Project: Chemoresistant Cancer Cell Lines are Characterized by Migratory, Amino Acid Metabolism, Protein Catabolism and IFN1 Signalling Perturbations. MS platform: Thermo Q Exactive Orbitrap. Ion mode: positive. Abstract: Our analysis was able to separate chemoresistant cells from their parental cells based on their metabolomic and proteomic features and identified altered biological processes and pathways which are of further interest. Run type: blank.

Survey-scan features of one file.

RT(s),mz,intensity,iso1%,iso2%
127,144.9371,1.5e6,-,-
136,144.9634,1.5e6,-,-
139,145.0008,3.1e6,-,-
139,144.9665,2.4e6,-,-
139,146.9999,1.5e6,-,-
142,145.0293,1.5e6,-,-
144,144.9606,2.2e6,-,-
155,144.9664,1.5e6,-,-
159,475.3262,1.7e6,-,-
165,144.9620,3.5e6,-,-
168,146.9609,1.7e6,-,-
169,145.0044,2.5e6,-,-
175,144.9346,1.4e6,-,-
179,146.9961,1.5e6,-,-
188,536.1661,6.5e6,42,38
189,391.2842,1.7e6,-,-
189,610.1834,1.6e6,57,36
189,708.5103,1.6e6,-,-
189,146.9996,1.4e6,-,-
191,144.9594,1.9e6,-,-
194,144.9665,2.2e6,-,-
197,144.9978,2.7e6,-,-
203,145.0010,2.9e6,-,-
203,146.9996,1.4e6,-,-
219,145.0047,2.7e6,-,-
221,228.1956,1.8e6,-,-
224,145.0012,3.9e6,-,-
224,144.9665,2.2e6,-,-
224,146.9997,1.7e6,-,-
230,144.9613,2.1e6,-,-
236,145.0034,3.0e6,-,-
239,144.9599,1.7e6,-,-
243,244.1908,1.4e7,14,-
243,226.1802,6.0e6,-,-
243,289.2484,3.6e6,17,-
251,145.0010,2.3e6,-,-
258,144.9593,2.3e6,-,-
260,212.1647,2.7e6,-,-
261,230.1750,5.2e6,21,-
261,275.2329,1.4e6,-,-
267,145.0016,5.0e6,-,-
267,144.9594,3.1e6,-,-
267,146.9997,2.1e6,-,-
269,144.9976,4.1e6,-,-
271,145.0271,2.2e6,-,-
273,144.9348,2.1e6,-,-
274,498.4019,1.8e6,-,-
275,242.8807,3.0e6,-,-
275,246.8763,2.1e6,-,-
275,146.9961,1.7e6,-,-
275,422.7444,1.5e6,-,-
275,330.1236,1.5e6,-,-
276,146.9923,3.2e6,-,-
276,333.8112,1.7e6,-,-
277,244.8785,3.7e6,-,-
277,475.3260,1.3e6,-,-
278,144.9627,4.0e6,-,-
278,146.9595,1.8e6,-,-
281,145.0047,3.5e6,-,-
281,147.0035,1.4e6,-,-
282,256.1754,1.8e6,-,-
282,239.1488,1.4e6,-,-
285,198.1489,3.0e6,25,-
286,216.1595,4.5e6,13,-
291,146.9997,1.6e6,-,-
292,145.0011,3.6e6,-,-
298,195.1229,2.2e6,-,-
298,114.0915,1.7e6,-,-
298,272.2333,3.0e6,-,-
308,146.9961,1.4e6,-,-
312,400.2440,1.3e6,-,-
314,145.0043,3.3e6,-,-
317,145.0296,1.8e6,-,-
318,144.9346,1.6e6,-,-
320,144.9666,1.4e6,-,-
321,233.9239,1.6e6,-,-
325,144.9617,3.0e6,-,-
328,145.0009,3.0e6,-,-
332,145.0042,3.2e6,-,-
339,146.9681,1.5e6,-,-
349,144.9593,2.7e6,-,-
357,591.6441,1.8e6,-,-
358,144.9666,2.2e6,-,-
358,145.0010,2.5e6,-,-
363,144.9632,3.4e6,-,-
363,146.9609,1.6e6,-,-
363,147.0009,1.4e6,-,-
364,145.0024,3.0e6,-,-
371,144.9605,2.7e6,-,-
372,145.0062,1.6e6,-,-
373,144.9977,3.3e6,-,-
373,146.9961,1.3e6,-,-
377,475.3260,1.5e6,-,-
379,144.9665,1.7e6,-,-
381,144.9353,1.7e6,-,-
387,144.9602,3.6e6,-,-
387,146.9576,1.5e6,-,-
391,144.9630,3.7e6,-,-
392,146.9607,1.6e6,-,-
392,145.0300,1.5e6,-,-
